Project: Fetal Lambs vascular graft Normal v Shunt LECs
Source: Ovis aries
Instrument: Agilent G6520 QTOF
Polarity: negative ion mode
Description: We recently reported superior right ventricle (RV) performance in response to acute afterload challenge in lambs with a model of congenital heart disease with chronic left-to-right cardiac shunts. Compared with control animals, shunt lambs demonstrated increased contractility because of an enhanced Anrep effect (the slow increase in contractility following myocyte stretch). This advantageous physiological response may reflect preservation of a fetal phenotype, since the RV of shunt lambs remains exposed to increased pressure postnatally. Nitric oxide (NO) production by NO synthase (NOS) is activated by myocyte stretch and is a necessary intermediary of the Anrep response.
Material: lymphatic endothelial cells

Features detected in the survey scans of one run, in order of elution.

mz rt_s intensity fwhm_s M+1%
486.943 2065 8.9e2 31 -
220.922 2066 7.9e2 11 -
171.102 2068 9.1e2 9 -
284.269 2069 1.5e3 22 -
412.842 2069 1.3e3 19 -
258.921 2069 1.0e3 10 -
414.828 2069 8.8e2 4 -
544.965 2069 8.0e2 32 -
258.917 2070 9.8e2 12 -
1016.987 2071 1.2e3 322 -
201.112 2071 1.2e3 9 -
807.992 2071 1.0e3 114 -
438.857 2072 1.4e3 49 -
202.987 2072 1.3e3 11 -
254.899 2073 1.6e3 10 -
323.008 2073 9.6e2 21 -
484.936 2073 9.1e2 10 -
168.835 2073 8.8e2 92 -
311.172 2074 1.5e3 15 -
192.885 2074 1.1e3 7 -
330.980 2074 8.0e2 12 -
252.902 2075 1.3e3 20 -
867.005 2075 9.4e2 48 -
361.010 2076 1.0e3 24 -
203.010 2077 1.1e3 6 -
984.995 2077 1.1e3 68 34
1006.022 2077 9.1e2 111 -
196.878 2078 1.1e3 23 -
319.229 2080 1.2e3 57 -
185.153 2080 1.0e3 29 -
434.884 2080 8.4e2 24 -
396.855 2081 8.9e2 7 -
194.931 2082 1.1e3 7 -
304.990 2083 1.5e3 11 -
424.840 2083 1.0e3 49 -
196.881 2083 1.0e3 4 -
208.935 2083 8.1e2 8 -
276.949 2084 1.1e3 8 -
230.988 2085 8.3e2 6 -
130.992 2085 8.0e2 29 -
297.243 2086 8.2e2 6 -
404.977 2087 8.6e2 10 -
188.940 2087 8.5e2 13 -
208.071 2088 1.2e3 26 -
258.917 2088 1.0e3 13 -
440.850 2088 9.4e2 13 -
1186.151 2088 7.9e2 11 -
171.102 2090 1.0e3 15 -
339.201 2091 9.5e2 16 -
406.864 2092 9.6e2 59 -
445.185 2093 1.3e3 6 -
412.847 2093 1.3e3 17 -
984.980 2095 1.2e3 11 -
